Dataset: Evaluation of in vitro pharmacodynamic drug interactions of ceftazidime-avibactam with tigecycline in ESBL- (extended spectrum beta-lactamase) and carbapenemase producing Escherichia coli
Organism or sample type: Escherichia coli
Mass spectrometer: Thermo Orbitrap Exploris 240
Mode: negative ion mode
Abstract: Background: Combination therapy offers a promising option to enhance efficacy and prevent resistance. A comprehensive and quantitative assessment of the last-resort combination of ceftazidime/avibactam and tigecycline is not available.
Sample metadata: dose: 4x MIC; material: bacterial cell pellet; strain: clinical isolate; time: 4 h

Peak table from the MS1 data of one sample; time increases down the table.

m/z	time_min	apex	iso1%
320.0478	9.77	1.3e5	8
405.0416	9.77	7.2e4	-
162.0063	9.78	1.6e5	-
388.0745	9.78	9.8e4	-
154.9476	9.78	7.7e4	-
74.0248	9.80	5.5e5	3
159.0318	9.80	3.4e5	4
122.0646	9.80	2.7e5	-
293.0288	9.80	1.1e5	-
156.0281	9.80	1.0e5	-
61.0181	9.81	1.9e6	-
172.9581	9.81	3.2e5	-
119.9472	9.81	2.5e5	-
73.0296	9.82	3.7e5	-
89.0245	9.83	3.6e5	-
61.0182	9.87	2.0e6	-
145.0621	9.88	4.2e5	6
230.0397	9.88	1.9e5	10
141.0135	9.89	1.2e5	-
132.8681	9.90	3.0e5	-
227.0652	9.90	1.3e5	11
232.9249	9.90	1.1e5	-
179.0564	9.91	1.4e5	-
140.9944	9.91	8.7e4	-
61.0182	9.94	2.0e6	-
136.8634	9.94	8.4e4	-
61.0182	9.96	2.0e6	-
155.0020	9.96	2.9e5	-
116.9727	9.96	1.5e5	-
61.0183	9.98	2.0e6	-
125.0433	9.98	3.6e5	7
141.0197	9.99	2.8e5	-
134.8651	9.99	1.7e5	-
130.9924	9.99	1.4e5	-
146.9682	9.99	8.7e4	-
140.9948	10.00	7.3e4	-
61.0182	10.01	1.9e6	-
125.0434	10.01	3.5e5	8
141.0136	10.01	1.1e5	-
284.1367	10.02	7.9e4	-
155.0020	10.03	2.9e5	-
61.0182	10.04	2.0e6	-
242.0856	10.08	1.2e5	-
108.0425	10.09	6.8e5	-
141.0404	10.09	7.7e4	-
83.0252	10.10	3.5e5	-
179.0384	10.10	1.4e5	-
61.0205	10.10	7.4e4	-
278.0007	10.11	9.9e4	-
61.0182	10.13	2.0e6	-
106.0412	10.13	1.0e5	-
251.0775	10.14	1.2e5	12
190.0457	10.15	7.5e5	3
245.0601	10.15	4.0e5	-
141.0194	10.15	2.4e5	-
141.0214	10.15	9.1e4	-
146.9686	10.15	7.1e4	-
160.0825	10.16	1.9e6	-
239.0743	10.16	9.7e5	-
77.0286	10.16	5.5e5	-
166.0012	10.16	1.9e5	-
291.1143	10.16	1.9e5	-
282.0079	10.16	1.3e5	-
107.0392	10.16	1.1e5	-
154.0624	10.16	1.1e5	-
272.0489	10.16	8.7e4	-
159.0792	10.16	7.2e4	-
104.0355	10.16	6.9e4	-
250.9818	10.17	1.3e5	-
61.0182	10.18	2.0e6	-
235.9739	10.18	1.5e5	-
354.0523	10.18	8.2e4	-
89.0245	10.19	3.6e5	-
286.9121	10.19	7.4e4	-
60.0189	10.20	1.1e5	-
61.0182	10.21	2.0e6	-
155.0020	10.22	3.1e5	-
203.0233	10.23	1.2e5	-
259.1301	10.25	1.4e5	14
73.0296	10.27	3.8e5	-
321.0497	10.28	1.0e5	15
61.0182	10.32	2.0e6	-
73.0296	10.32	3.8e5	-
155.0019	10.32	3.2e5	-
127.0014	10.33	5.9e5	-
116.9287	10.37	1.4e5	-
61.0182	10.40	2.0e6	-
132.8680	10.42	2.9e5	-
73.0296	10.43	3.7e5	-
588.1002	10.44	1.8e5	25
125.9005	10.44	6.9e4	-
377.0924	10.45	8.5e4	-
91.0302	10.45	7.3e4	-
155.0021	10.47	3.1e5	-
61.0182	10.48	2.0e6	-
116.9287	10.48	1.7e5	-
73.0296	10.49	4.0e5	-
256.1305	10.49	3.4e5	13
259.1301	10.49	1.5e5	13
131.0352	10.51	2.1e5	5
60.0181	10.53	7.4e4	-
116.9287	10.56	3.2e5	-
61.0181	10.58	2.0e6	-
142.0207	10.60	2.8e5	-
134.8948	10.60	2.5e5	-
73.0295	10.61	3.8e5	-
127.0014	10.62	4.7e5	-
245.1144	10.64	1.0e5	10
73.0295	10.69	3.8e5	-
61.0181	10.74	1.9e6	-
73.0296	10.74	4.1e5	-
134.8950	10.75	2.7e5	-
173.0821	10.75	6.8e4	-
141.0192	10.76	1.5e5	-
155.0019	10.78	4.0e5	-
330.0612	10.78	1.4e5	13
134.8948	10.79	3.5e5	-
131.0351	10.79	2.5e5	-
61.0182	10.82	1.9e6	-
61.0182	10.86	1.9e6	-
116.9287	10.89	4.1e5	-
127.0014	10.89	3.8e5	-
410.5642	10.92	4.3e5	25
73.0296	10.92	4.0e5	-
131.0352	10.92	3.4e5	-
61.0182	10.93	2.0e6	-
179.0383	10.93	1.5e5	-
83.0251	10.94	3.4e5	-
61.0182	10.95	1.9e6	-
155.0019	10.95	4.4e5	-
245.1145	10.96	3.0e5	11
158.9394	10.96	2.6e5	-
288.1203	10.97	1.7e5	12
172.9581	10.99	2.2e5	-
249.0553	11.01	2.2e5	10
158.9396	11.06	2.3e5	-
141.0190	11.08	1.1e5	-
134.8950	11.10	4.5e5	-
172.9581	11.10	2.3e5	-
276.0233	11.12	3.1e5	4
272.8834	11.17	1.5e5	-
83.0251	11.19	3.9e5	-
106.0412	11.19	2.4e5	-
160.0825	11.20	7.8e5	-
116.9287	11.20	5.2e5	-
208.9348	11.20	1.5e5	-
235.9538	11.20	8.5e4	-
210.9318	11.20	8.1e4	-
313.9312	11.20	7.4e4	-
432.0441	11.20	6.9e4	-
158.9393	11.22	3.5e5	-
410.0622	11.22	1.2e5	21
350.0409	11.22	9.1e4	-
155.0019	11.23	5.4e5	-
430.1947	11.23	7.3e4	-
328.0587	11.24	1.3e6	10
134.8948	11.24	1.2e6	-
179.0383	11.24	1.6e5	-
657.1245	11.24	1.5e5	-
635.1421	11.25	3.9e5	24
344.0328	11.25	3.6e5	10
288.0663	11.25	1.3e5	-
673.0986	11.25	1.0e5	16
651.1167	11.25	8.5e4	-
697.1033	11.25	7.3e4	26
406.0024	11.26	6.2e5	10
307.0746	11.26	4.3e5	-
613.1602	11.26	3.9e5	24
272.0890	11.26	3.9e5	14
653.1394	11.26	3.7e5	25
428.0594	11.26	2.3e5	18
133.0144	11.26	1.6e5	-
332.1466	11.26	1.4e5	18
675.1210	11.26	1.3e5	34
76.5199	11.26	1.1e5	-
187.0250	11.26	1.0e5	-
325.9912	11.26	1.0e5	-
245.1144	11.27	1.7e6	10
73.0296	11.27	4.3e5	-
347.0532	11.27	1.0e5	-
366.0148	11.28	9.3e4	-
309.1095	11.29	1.0e5	-
256.1305	11.29	7.5e4	-
73.0296	11.31	4.8e5	-
208.9348	11.32	1.7e5	-
125.9005	11.32	7.3e4	-
158.9120	11.33	3.0e5	-
160.9117	11.33	2.7e5	-
106.0412	11.33	2.0e5	-
123.9022	11.33	1.9e5	-
65.0146	11.33	1.8e5	-
167.8778	11.34	7.3e5	-
169.8774	11.34	6.5e5	-
169.8749	11.34	2.3e5	-
171.8745	11.34	2.2e5	-
272.8834	11.34	1.7e5	-
235.9538	11.34	9.3e4	-
250.9817	11.35	9.2e4	-
146.9661	11.36	9.6e5	-
245.0601	11.36	9.3e4	-
313.9312	11.37	7.2e4	-
210.9318	11.37	7.2e4	-
61.0182	11.38	2.0e6	-
73.5672	11.39	8.5e4	-
155.0019	11.40	4.9e5	-
83.0252	11.40	3.9e5	-
134.8948	11.41	1.6e6	-
89.0245	11.41	3.6e5	-
61.0182	11.42	2.1e6	-
760.0784	11.42	7.6e4	-
601.0782	11.43	7.8e4	38
159.9394	11.43	7.5e4	-
158.9393	11.44	5.2e5	-
662.6032	11.44	4.3e5	14
73.5677	11.44	3.3e5	-
744.1049	11.44	2.4e5	27
406.0024	11.44	2.3e5	18
136.8633	11.44	7.2e4	-
61.0181	11.45	2.1e6	-
73.0296	11.45	4.5e5	-
306.0404	11.45	2.0e5	14
60.0066	11.45	8.1e4	-
134.8950	11.46	1.1e6	-
309.0400	11.46	1.0e5	-
217.0831	11.47	9.8e4	-
151.0579	11.47	8.8e4	-
188.9842	11.47	7.8e4	-
457.1056	11.47	7.8e4	-
754.0874	11.47	7.0e4	-
735.1097	11.48	1.8e5	61
809.1544	11.48	1.7e5	32
814.1711	11.48	1.4e5	24
746.1008	11.48	1.3e5	61
184.9710	11.48	1.3e5	-
414.5473	11.48	1.1e5	27
404.5536	11.48	1.0e5	-
836.1533	11.48	8.6e4	-
387.2255	11.48	7.8e4	29
163.0400	11.48	7.3e4	-
808.1179	11.49	2.0e5	-
831.1372	11.49	1.1e5	34
119.0351	11.49	7.0e4	-
245.9712	11.50	1.1e6	4
183.9709	11.50	1.1e6	4
187.9843	11.50	9.0e5	-
250.9880	11.50	8.4e5	-
106.0696	11.50	5.1e5	-
191.0199	11.50	2.9e5	9
245.1144	11.50	2.1e5	-
205.9948	11.50	2.0e5	-
165.9603	11.50	1.6e5	-
169.9738	11.50	1.4e5	-
246.9713	11.50	1.1e5	-
228.0491	11.50	9.7e4	-
147.0431	11.50	9.0e4	-
205.0355	11.50	7.3e4	-
757.0920	11.50	7.1e4	38
150.0594	11.51	8.8e5	-
320.0980	11.51	7.0e5	8
128.0355	11.51	6.9e5	5
102.0561	11.51	4.8e5	5
315.0812	11.51	4.6e5	14
168.0280	11.51	3.1e5	-
201.9815	11.51	2.3e5	-
325.1148	11.51	2.3e5	-
152.0598	11.51	1.7e5	-
100.9337	11.51	1.7e5	-
336.0720	11.51	1.6e5	-
227.9607	11.51	1.4e5	-
184.9710	11.51	1.3e5	-
233.0659	11.51	9.7e4	-
188.9844	11.51	9.7e4	-
251.9883	11.51	9.4e4	-
353.0373	11.51	7.1e4	-
133.0522	11.52	9.4e5	-
133.0144	11.52	2.9e5	-
173.0447	11.52	2.5e5	-
342.0801	11.52	2.1e5	-
337.0633	11.52	1.5e5	-
331.0552	11.52	1.1e5	-
358.0541	11.52	1.1e5	-
347.0969	11.52	1.0e5	-
232.9775	11.52	1.0e5	-
380.0362	11.52	7.2e4	-
218.0671	11.53	1.2e5	-
364.0621	11.53	9.6e4	-
178.8432	11.53	8.2e4	-
61.0183	11.54	2.0e6	-
231.0236	11.54	1.5e5	-
236.0404	11.54	1.3e5	-
218.9424	11.54	1.2e5	-
155.0019	11.56	4.8e5	-
163.0403	11.56	2.7e5	13
305.0790	11.56	2.3e5	-
98.0249	11.56	1.6e5	-
102.0383	11.56	1.1e5	-
133.9919	11.56	9.2e4	-
103.0038	11.56	7.9e4	-
310.0958	11.57	1.8e5	-
181.0508	11.57	1.1e5	-
91.0554	11.57	8.4e4	-
236.9530	11.58	6.5e5	-
132.9004	11.58	1.2e5	-
304.9792	11.58	1.0e5	-
176.8435	11.58	8.6e4	-
136.8918	11.59	6.8e5	-
165.0195	11.59	4.1e5	-
195.9060	11.59	3.5e5	9
180.9910	11.59	1.8e5	-
237.9530	11.59	8.7e4	-
135.0405	11.60	3.3e5	-
235.9691	11.60	2.5e5	-
138.0481	11.60	8.2e4	-
161.9138	11.60	6.8e4	-
295.0767	11.61	7.1e5	-
132.0304	11.61	3.2e5	7
91.0506	11.61	2.9e5	-
145.9827	11.61	1.2e5	-
311.0507	11.61	1.1e5	-
192.9116	11.61	1.1e5	-
218.0469	11.61	9.6e4	-
127.9722	11.61	8.2e4	-
256.0028	11.61	7.8e4	-
317.0587	11.61	7.6e4	-
61.0182	11.62	2.0e6	-
240.0289	11.62	1.0e5	-
339.0408	11.62	7.3e4	-
356.1721	11.62	6.9e4	-
146.9661	11.63	2.7e5	-
221.0214	11.64	4.9e5	-
274.1047	11.65	1.3e5	13
251.9847	11.67	1.4e5	-
61.0183	11.69	2.1e6	-
194.9060	11.69	1.9e6	-
116.9288	11.69	6.4e5	-
235.9538	11.70	1.1e5	-
231.0988	11.72	5.8e5	10
61.0181	11.73	2.0e6	-
323.0289	11.73	1.3e6	9
117.9288	11.74	7.5e4	-
279.0599	11.74	7.3e4	-
116.9287	11.75	6.6e5	-
83.0252	11.75	4.2e5	-
65.0146	11.75	3.2e5	3
106.0412	11.75	2.0e5	-
239.0675	11.75	7.8e4	-
73.0296	11.76	4.4e5	-
61.0181	11.77	1.9e6	-
117.0195	11.77	2.3e5	-
245.0601	11.80	7.5e4	-
117.0194	11.83	9.4e5	-
61.0182	11.84	1.9e6	-
73.0296	11.85	7.9e5	-
174.0410	11.88	2.3e5	6
146.9661	11.89	1.8e6	-
145.0508	11.89	1.1e5	-
119.9471	11.89	9.5e4	-
106.0412	11.90	1.5e5	-
61.0182	11.92	2.0e6	-
61.0182	11.95	2.1e6	-
221.0046	11.96	1.2e5	-
199.0226	11.97	1.1e5	-
117.0011	11.97	8.9e4	-
236.9784	11.97	8.4e4	-
99.0089	11.99	8.6e5	3
201.9972	11.99	7.6e5	5
257.0281	11.99	4.0e5	8
279.0100	11.99	1.4e5	-
300.9920	11.99	1.1e5	-
294.9840	11.99	7.1e4	-
61.0182	12.00	2.1e6	-
216.9448	12.00	5.4e5	-
171.0066	12.00	3.7e5	6
316.9659	12.00	9.4e4	-
273.0021	12.00	8.3e4	-
401.0164	12.05	1.4e5	-
229.0120	12.06	1.9e5	-
61.0182	12.07	1.9e6	-
145.0144	12.07	4.1e5	6
179.0384	12.08	1.5e5	10
313.9312	12.08	1.3e5	-
347.0404	12.09	3.2e5	12
101.0245	12.09	2.0e5	-
210.9318	12.09	1.2e5	-
168.9910	12.09	8.3e4	-
134.8948	12.10	8.8e5	-
208.9348	12.10	2.6e5	-
61.0181	12.11	1.9e6	-
628.0561	12.11	4.8e5	20
302.5338	12.11	3.8e5	19
644.0301	12.11	1.6e5	18
286.9122	12.11	1.0e5	-
67.3423	12.11	9.6e4	-
232.9249	12.11	8.1e4	-
636.0433	12.11	6.9e4	-
61.0182	12.14	2.0e6	-
61.0182	12.17	2.0e6	-
117.0195	12.17	1.1e6	-
83.0252	12.18	4.4e5	-
106.0412	12.18	2.1e5	-
